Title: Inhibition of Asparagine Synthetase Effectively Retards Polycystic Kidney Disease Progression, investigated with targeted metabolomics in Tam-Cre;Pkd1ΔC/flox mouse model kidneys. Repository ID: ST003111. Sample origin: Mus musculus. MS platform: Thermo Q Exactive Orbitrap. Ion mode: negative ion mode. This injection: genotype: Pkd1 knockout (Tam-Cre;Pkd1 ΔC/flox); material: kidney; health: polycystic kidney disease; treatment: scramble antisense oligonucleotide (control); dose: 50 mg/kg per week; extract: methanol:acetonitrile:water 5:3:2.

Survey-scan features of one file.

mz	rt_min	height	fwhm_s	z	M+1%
158.941	2.52	7.6e4	2	-	-
135.971	2.52	7.4e4	5	-	-
843.595	2.52	7.3e4	5	-	-
241.108	2.52	7.2e4	6	-	-
418.299	2.52	6.3e4	2	-	-
819.518	2.52	9.1e4	4	-	-
723.981	2.52	7.5e4	4	-	-
719.465	2.52	6.4e4	2	-	-
248.582	2.53	1.6e5	4	-	-
437.291	2.53	1.2e5	2	-	-
521.387	2.53	1.1e5	10	-	-
869.548	2.53	9.6e4	2	-	-
580.360	2.53	6.5e4	10	-	-
116.035	2.53	6.2e4	3	-	-
239.060	2.53	7.4e5	2	-	-
83.025	2.53	5.7e5	1	-	-
867.539	2.53	3.2e5	4	-	-
557.406	2.53	2.3e5	1	-	-
223.028	2.53	2.2e5	2	-	-
165.041	2.53	1.9e5	2	-	-
389.287	2.53	1.6e5	4	-	-
725.594	2.53	1.0e5	2	-	-
240.059	2.53	9.4e4	1	-	-
343.267	2.53	7.6e4	5	-	-
99.020	2.53	6.4e4	4	-	-
744.493	2.54	9.2e4	5	-	-
201.113	2.54	6.9e4	3	-	-
585.362	2.54	6.5e4	4	-	-
297.244	2.54	6.0e5	3	-	-
618.485	2.54	8.3e4	4	-	-
85.030	2.54	7.0e4	3	-	-
549.383	2.54	6.4e4	3	-	-
600.204	2.55	1.0e5	3	-	-
713.494	2.55	8.8e4	2	-	-
750.536	2.55	7.2e4	4	-	-
397.332	2.55	6.8e4	2	-	-
136.863	2.55	2.1e5	3	-	-
474.388	2.55	1.5e5	2	-	-
361.259	2.55	1.3e5	1	-	-
688.581	2.55	1.2e5	4	-	-
383.317	2.55	1.1e5	2	-	-
539.326	2.55	1.0e5	5	-	-
419.319	2.55	6.5e4	2	-	-
339.290	2.56	3.9e5	1	-	-
311.296	2.56	2.2e5	4	1	23
871.534	2.56	2.0e5	4	1	74
627.539	2.56	1.6e5	2	-	-
375.278	2.56	1.4e5	8	-	-
789.527	2.56	1.2e5	5	-	-
443.302	2.56	1.2e5	4	-	-
426.188	2.56	1.2e5	2	-	-
471.264	2.56	8.6e4	4	-	-
82.954	2.56	8.4e4	2	-	-
669.298	2.56	8.1e4	4	-	-
591.321	2.56	6.8e4	12	-	-
187.098	2.56	1.6e5	2	-	-
641.591	2.56	6.8e4	2	-	-
545.407	2.57	2.2e5	1	-	-
437.291	2.57	1.9e5	1	-	-
185.118	2.57	6.8e4	6	-	-
325.079	2.57	2.2e5	2	-	-
385.100	2.57	2.2e5	2	-	-
551.362	2.57	9.4e4	3	-	-
166.994	2.58	2.9e5	63	-	-
173.082	2.58	1.6e5	3	-	-
413.291	2.58	1.4e5	1	-	-
751.609	2.58	1.0e5	2	-	-
213.150	2.58	9.7e4	4	-	-
846.614	2.58	8.9e4	12	-	-
859.534	2.58	7.0e5	4	1	58
753.226	2.58	1.8e5	1	-	-
323.259	2.58	9.1e4	2	-	-
169.051	2.58	8.2e4	8	-	-
159.030	2.58	7.9e4	8	-	-
369.267	2.58	7.5e4	3	-	-
695.312	2.59	3.6e5	1	1	34
633.438	2.59	2.3e5	1	1	46
681.297	2.59	2.0e5	1	-	-
671.268	2.59	1.7e5	1	-	-
698.287	2.59	1.1e5	1	-	-
903.525	2.59	8.4e4	13	-	-
112.988	2.59	7.6e4	4	-	-
596.348	2.59	7.5e4	6	-	-
429.213	2.59	7.3e5	2	1	20
801.626	2.59	5.3e5	2	1	53
135.895	2.59	5.1e5	3	-	-
283.243	2.59	4.1e5	1	-	-
99.926	2.59	3.7e5	8	-	-
171.103	2.59	3.3e5	4	-	-
427.158	2.59	2.6e5	1	-	-
423.221	2.59	2.5e5	1	-	-
735.505	2.59	2.4e5	2	1	48
73.059	2.59	2.4e5	1	-	-
81.809	2.59	1.3e5	1	-	-
693.404	2.59	1.1e5	1	-	-
101.173	2.59	1.1e5	3	-	-
409.236	2.59	1.1e5	1	-	-
196.029	2.59	1.1e5	2	-	-
443.260	2.59	1.0e5	2	-	-
126.936	2.59	8.8e4	11	-	-
341.270	2.60	6.9e5	3	1	25
165.019	2.60	3.0e5	91	-	-
103.004	2.60	1.3e5	20	-	-
669.298	2.60	1.2e5	2	-	-
397.254	2.60	8.8e4	8	-	-
571.349	2.60	7.9e4	3	-	-
512.290	2.60	7.4e4	11	-	-
133.992	2.60	6.6e4	4	-	-
671.565	2.60	6.3e4	2	-	-
390.295	2.60	6.3e4	2	-	-
160.937	2.60	1.8e5	24	-	-
266.151	2.60	1.1e5	9	-	-
227.015	2.60	7.8e4	4	-	-
780.518	2.60	6.8e4	2	-	-
132.868	2.60	7.0e5	52	-	-
78.919	2.60	5.7e5	39	-	-
713.594	2.60	4.0e5	2	1	46
285.244	2.60	2.9e5	2	-	-
101.062	2.60	2.3e5	2	-	-
335.190	2.60	1.6e5	2	-	-
285.207	2.60	1.4e5	2	-	-
157.087	2.60	1.1e5	4	-	-
401.309	2.60	1.0e5	1	-	-
221.082	2.60	9.4e4	4	-	-
201.113	2.61	6.8e4	6	-	-
136.863	2.61	1.5e5	2	-	-
317.124	2.61	6.4e4	4	-	-
175.061	2.61	6.4e4	5	-	-
724.485	2.62	7.3e4	6	-	-
116.938	2.62	6.6e4	4	-	-
93.021	2.62	1.7e5	15	-	-
203.056	2.62	9.6e4	21	-	-
126.965	2.63	6.4e5	37	-	-
237.099	2.63	6.8e4	8	-	-
375.278	2.63	1.3e5	9	-	-
487.268	2.63	8.5e4	2	-	-
399.275	2.63	7.7e4	1	-	-
551.363	2.63	7.6e4	8	-	-
773.534	2.64	7.6e5	3	1	38
869.555	2.64	4.0e5	3	1	40
413.291	2.64	2.7e5	2	-	-
97.328	2.64	2.4e5	5	-	-
241.217	2.64	2.0e5	3	-	-
539.326	2.64	1.1e5	4	-	-
213.077	2.64	1.1e5	5	-	-
618.485	2.64	1.0e5	3	-	-
171.066	2.64	9.4e4	3	-	-
743.523	2.64	8.6e4	8	-	-
850.560	2.64	8.5e4	2	-	-
713.494	2.64	7.4e4	5	-	-
586.532	2.64	7.0e4	1	-	-
223.028	2.64	6.9e4	7	-	-
185.118	2.64	6.9e4	3	-	-
571.513	2.64	6.4e4	2	-	-
617.482	2.64	1.5e5	3	-	-
389.335	2.64	1.3e5	14	-	-
787.512	2.64	8.5e4	5	-	-
405.304	2.64	7.2e4	3	-	-
481.302	2.64	6.5e4	2	-	-
595.513	2.65	3.9e5	2	1	35
585.364	2.65	1.4e5	2	-	-
152.002	2.65	1.1e5	1	-	-
839.563	2.65	8.7e4	2	-	-
404.328	2.65	8.4e4	10	-	-
213.186	2.65	8.1e4	2	-	-
353.306	2.65	7.9e4	1	-	-
611.329	2.65	7.3e4	3	-	-
870.618	2.65	6.5e4	4	-	-
593.373	2.65	4.6e5	4	-	-
297.243	2.65	3.1e5	3	1	20
397.332	2.65	2.4e5	4	-	-
313.239	2.65	1.0e5	2	-	-
837.547	2.65	7.5e4	4	-	-
715.511	2.65	6.8e4	3	-	-
442.266	2.65	6.6e4	3	-	-
136.863	2.65	1.9e5	2	-	-
145.051	2.65	9.8e4	12	-	-
536.406	2.65	8.7e4	4	-	-
627.539	2.65	7.9e4	3	-	-
614.563	2.65	7.9e4	4	-	-
759.566	2.65	7.1e4	11	-	-
98.506	2.66	9.4e4	2	-	-
88.004	2.66	3.5e5	14	-	-
65.015	2.66	1.4e5	2	-	-
325.275	2.66	1.0e5	2	-	-
213.150	2.66	6.8e4	5	-	-
868.607	2.67	2.5e5	5	-	-
641.091	2.67	7.0e4	2	-	-
807.499	2.67	7.0e4	5	-	-
513.365	2.67	8.0e4	2	-	-
445.336	2.67	6.4e4	3	-	-
98.395	2.68	5.2e5	1	-	-
99.926	2.68	3.2e5	6	-	-
795.517	2.68	2.0e5	4	1	59
736.492	2.68	1.0e5	10	-	-
222.125	2.68	7.9e4	4	-	-
586.532	2.68	7.6e4	2	-	-
781.503	2.68	1.3e5	4	-	-
137.987	2.68	1.0e5	4	-	-
636.477	2.68	9.8e4	1	-	-
